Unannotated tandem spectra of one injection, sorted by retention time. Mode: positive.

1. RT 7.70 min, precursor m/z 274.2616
strong (>30%): 274.262
medium (5-30%): 256.250 106.060 88.046 254.232 230.124 191.066
weak (<5%): 230.229 212.221 255.239 134.936

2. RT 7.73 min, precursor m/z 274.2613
strong (>30%): 274.261
medium (5-30%): 256.249 106.060 191.065 88.047 212.221 102.065
weak (<5%): 230.124 257.254 117.045 230.235 254.241 205.080 155.061 218.094 70.035

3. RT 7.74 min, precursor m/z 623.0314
strong (>30%): 540.004 623.029 477.983
medium (5-30%): 558.016 455.980 475.994 331.940 621.392 541.002 393.968 413.970 621.455 415.964 351.949 620.452 391.965 621.529 269.925 457.228 478.989 619.418 184.957 457.979 287.933 289.929 352.937 176.043 195.071 416.954
weak (<5%): 333.943 282.257 620.532 204.955

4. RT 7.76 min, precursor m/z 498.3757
strong (>30%): 236.135 498.376
medium (5-30%): 480.363 237.137 144.079 337.273 481.371 98.955 133.994 123.016 212.219 172.997 496.348 293.128 82.918 135.094 496.262 209.101
weak (<5%): 457.217 175.128 239.075 365.096

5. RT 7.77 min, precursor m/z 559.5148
strong (>30%): 559.515
medium (5-30%): 282.265 538.515 264.255 300.280 557.432 539.522 520.506 557.517 283.267
weak (<5%): 265.253 219.085 252.255 365.094 557.305 253.260 301.275 556.522 318.287 221.112 397.135

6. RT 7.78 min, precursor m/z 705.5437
strong (>30%): 705.543
medium (5-30%): 551.328
weak (<5%): 611.459 607.391 703.558 495.267 578.499 501.195 663.456 703.447 579.508 605.463 702.565 496.272 365.098 583.466 702.466 181.064 576.499 577.496 612.475 674.620 162.031 608.389 449.303 169.064 409.136 377.268 337.254 437.194 450.304 109.074 253.091

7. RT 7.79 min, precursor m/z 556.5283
strong (>30%): 264.255
medium (5-30%): 252.255 282.266 265.257 300.279 538.517 253.258 518.489
weak (<5%): 539.518 283.267 301.279 184.869 536.504

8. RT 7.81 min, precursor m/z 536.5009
strong (>30%): 262.239
medium (5-30%): 263.241 280.251 282.265 250.238 264.253 281.252
weak (<5%): 299.294 518.490 256.246 501.202 119.060

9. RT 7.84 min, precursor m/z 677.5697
strong (>30%): 677.570
medium (5-30%): 674.606 675.609 329.284 675.515
weak (<5%): 232.191 330.285 611.463 612.467 674.504 193.062 123.054 176.056 181.068 109.074 253.090 251.108 558.488

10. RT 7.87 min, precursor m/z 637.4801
strong (>30%): 637.481
medium (5-30%): 635.412 365.099 323.184 325.202 634.474 282.263 95.058 635.497 176.047
weak (<5%): 479.215 193.063 593.607 634.595 533.451 265.248

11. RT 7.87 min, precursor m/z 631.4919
strong (>30%): 631.491 629.553
medium (5-30%): 629.484 530.379 628.520 586.429 474.308 531.377 365.095 291.220 585.543 193.065 629.386 339.287 319.202 315.144

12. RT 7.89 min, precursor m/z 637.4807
strong (>30%): 637.479
weak (<5%): 635.523 123.015 635.441 323.197 634.501 581.444 279.104 635.173

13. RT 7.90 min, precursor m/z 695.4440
strong (>30%): 637.484 638.485
medium (5-30%): 80.919 597.484 594.454 631.489 598.499 639.480 693.383 337.272 82.915 599.497 693.446 595.466 693.543 572.477 632.487 692.569 340.274 575.498 135.091
weak (<5%): 633.501 109.076 123.093 631.435 163.126 379.279

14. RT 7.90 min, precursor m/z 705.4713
strong (>30%): 637.482 638.484
medium (5-30%): 639.486 605.454 495.265 551.331 703.435 674.612 583.468 607.389 703.589 606.455 663.453
weak (<5%): 703.545 705.469 584.465 608.388 702.565 646.397 611.473 545.469

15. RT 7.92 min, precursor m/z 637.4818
strong (>30%): 637.478
medium (5-30%): 635.492 337.266 335.249 634.516
weak (<5%): 377.226 176.047 357.229 89.030 311.143 325.205 576.455 635.148 169.035 349.112 447.290 635.340 122.070 130.134

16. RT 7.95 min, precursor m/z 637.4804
strong (>30%): 637.480
medium (5-30%): 335.247
weak (<5%): 337.267 501.188 181.061 311.136 357.228 365.103 635.501 635.284 121.074 301.200 184.961 359.231 635.407 237.091 351.169 176.043 295.180

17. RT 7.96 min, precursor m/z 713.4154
strong (>30%): 713.414 619.470 597.486
medium (5-30%): 461.199 433.166 598.492 620.472 120.941 617.455 674.609 142.925 124.913
weak (<5%): 439.215 335.246 462.204 437.206 121.075 595.473 596.477 459.181 673.581 710.549 434.165 711.439 109.075 457.223 161.112 263.223 135.092 711.544 91.026 107.059 95.058 621.483 261.208 105.043

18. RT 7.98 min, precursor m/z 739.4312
strong (>30%): 739.432
medium (5-30%): 459.183 461.197 142.925 597.483 124.913 737.418 460.184
weak (<5%): 462.208 736.617 598.489 474.375 737.618 737.519 638.486 737.475 737.555 623.392 736.532 736.405 621.484 624.405 464.282 511.258 637.484 600.521 236.134 107.060 567.307 315.144 463.207

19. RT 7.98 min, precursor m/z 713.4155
strong (>30%): 713.416 619.470 597.487
medium (5-30%): 461.202 433.169 620.473 598.491 120.941 434.172 124.912 142.925
weak (<5%): 595.473 462.204 263.225 459.182 123.091 618.456 571.464 261.209 439.211 674.611 109.074 437.201 135.094 95.056 617.450 107.058 121.074 93.041

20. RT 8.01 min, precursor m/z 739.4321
strong (>30%): 739.431
medium (5-30%): 461.201 459.184 462.203 124.912 142.926
weak (<5%): 597.490 460.188 736.614 737.422 623.394 598.492 737.610 638.482 737.536 737.499 567.319 637.486 149.076 474.366 736.470 736.540 621.481 263.221 463.201

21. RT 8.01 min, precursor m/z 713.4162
strong (>30%): 713.415 619.470 597.489
medium (5-30%): 620.474 433.169 461.200 120.941 598.490 124.913 142.925
weak (<5%): 434.169 462.203 263.222 109.075 439.216 135.093 435.177 571.468 95.056 261.207 459.187 245.213 121.077 599.497 159.096

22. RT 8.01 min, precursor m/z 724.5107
strong (>30%): 571.470
medium (5-30%): 623.383 567.324 624.388 685.437 511.253 149.074 363.165 263.223 568.327 686.437 721.575 419.232 161.111 572.468 95.059 721.474 123.091
weak (<5%): 109.074 119.060 149.110 455.195 495.263 235.188 722.549 607.391 569.324 150.074 120.940 147.096 639.474 585.482 722.475 309.234 135.091 473.152

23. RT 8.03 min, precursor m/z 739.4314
strong (>30%): 739.432
medium (5-30%): 461.199 459.184 462.203 142.925 124.913 460.187
weak (<5%): 597.492 736.613 737.615 637.484 737.420 463.212 474.372 598.489 639.486

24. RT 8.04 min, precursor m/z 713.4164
strong (>30%): 619.470 597.487 713.415
medium (5-30%): 620.472 598.491 120.941 433.169 461.200 263.223
weak (<5%): 261.207 95.056 109.075 124.912 437.202 599.495 121.076 142.925 123.092

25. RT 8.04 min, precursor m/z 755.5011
strong (>30%): 597.487 598.490
medium (5-30%): 734.598 261.207 263.223 599.496 335.250 337.264 735.602
weak (<5%): 121.077 317.237 154.988 109.075 571.470 95.057 93.042 145.080 245.212 173.110

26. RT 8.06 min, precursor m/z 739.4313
strong (>30%): 739.432
medium (5-30%): 461.200 459.183 142.925 462.203 460.188 124.912
weak (<5%): 597.487 637.487 737.622 736.608 598.489 463.205 737.418

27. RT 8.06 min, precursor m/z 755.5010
strong (>30%): 597.487 598.490
medium (5-30%): 599.491 263.223 734.594 261.208 337.262 335.247 317.239 95.057
weak (<5%): 121.075 571.468 154.988 735.601 109.073 243.197

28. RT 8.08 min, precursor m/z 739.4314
strong (>30%): 739.431
medium (5-30%): 461.200 459.184 124.913 142.924 462.203 460.187
weak (<5%): 597.488 736.609 737.606 598.486 474.377 637.477 737.414

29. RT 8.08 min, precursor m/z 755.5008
strong (>30%): 597.487 598.491
medium (5-30%): 599.495 261.208 263.223 734.596 337.264 335.249 135.093
weak (<5%): 735.599 154.988 147.094 121.076 317.234 119.061 149.109

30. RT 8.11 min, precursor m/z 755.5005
strong (>30%): 597.487 598.490
medium (5-30%): 261.208 599.492 263.221 734.590 121.076 337.263 735.600
weak (<5%): 335.245 109.075 262.211 81.040 135.092

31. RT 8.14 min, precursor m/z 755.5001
strong (>30%): 597.487 598.490
medium (5-30%): 599.495 734.595 261.206 263.222 121.076 337.262 335.246 735.597 163.127
weak (<5%): 95.058 135.093 243.196 147.094 317.238 154.988 93.042 262.212 133.077 81.039

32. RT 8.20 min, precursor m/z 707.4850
strong (>30%): 639.497 640.500 597.488
medium (5-30%): 607.391 663.457 551.326 495.260 613.476 664.454 641.499 496.269 704.544 608.394 552.331
weak (<5%): 379.281 674.610 707.482 614.482 705.513 433.172 93.041 237.095 149.110

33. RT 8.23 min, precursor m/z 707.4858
strong (>30%): 639.495 640.500
medium (5-30%): 597.483 607.390 551.324 613.478 663.454 641.504 664.456 495.260
weak (<5%): 608.395 705.510 704.552 707.493 261.210 379.278 614.472

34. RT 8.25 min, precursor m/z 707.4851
strong (>30%): 639.496 640.500
medium (5-30%): 597.486 641.501 551.330 663.452 613.476 495.264 607.394 607.469
weak (<5%): 608.390 705.440 585.480 496.265 705.502

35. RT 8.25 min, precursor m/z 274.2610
strong (>30%): 274.262
medium (5-30%): 256.247 230.122 88.047 102.065 254.232 106.058
weak (<5%): 178.063 191.068 257.258 91.025 205.080

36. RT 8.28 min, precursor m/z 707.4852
strong (>30%): 639.496 640.502 607.469 585.485
medium (5-30%): 607.392 597.490 613.481 551.328 663.462 586.492 705.446 495.261 641.499 496.268 608.475 120.941 705.556 664.459 379.270 608.397 704.550 552.333 609.473 439.204 337.269 707.486 147.091 674.614 133.079 614.481
weak (<5%): 425.201 123.092 109.077 587.497 249.201 263.224

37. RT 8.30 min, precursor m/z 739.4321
strong (>30%): 739.431 461.200
medium (5-30%): 459.183 124.912 462.204 142.925 639.499 460.188 736.613
weak (<5%): 737.617 597.486 474.371 585.488 640.499 737.474 599.500 600.510 463.208

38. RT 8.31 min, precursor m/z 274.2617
strong (>30%): 274.261
medium (5-30%): 256.248 106.060 254.234 91.026 86.030 88.046 233.114 257.249 149.071 129.048

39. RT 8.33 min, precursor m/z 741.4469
strong (>30%): 741.447 461.200
medium (5-30%): 739.431 462.203 459.180
weak (<5%): 124.912 599.505 142.924 585.483 600.509 586.489 597.488 460.188 640.497 738.627 463.214 738.486

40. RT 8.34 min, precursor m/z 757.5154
strong (>30%): 599.503 600.506
medium (5-30%): 597.486 263.224 598.488 337.265 601.509 95.058 154.988
weak (<5%): 245.211 81.040 264.226 161.111 149.111

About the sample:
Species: Aureoboletus mirabilis
MS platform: impact HD
Material: mushroom fruiting body tissue
Setting: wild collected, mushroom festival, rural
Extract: methanol
Title: Mount Pisgah Mushrooms 2019 Samples
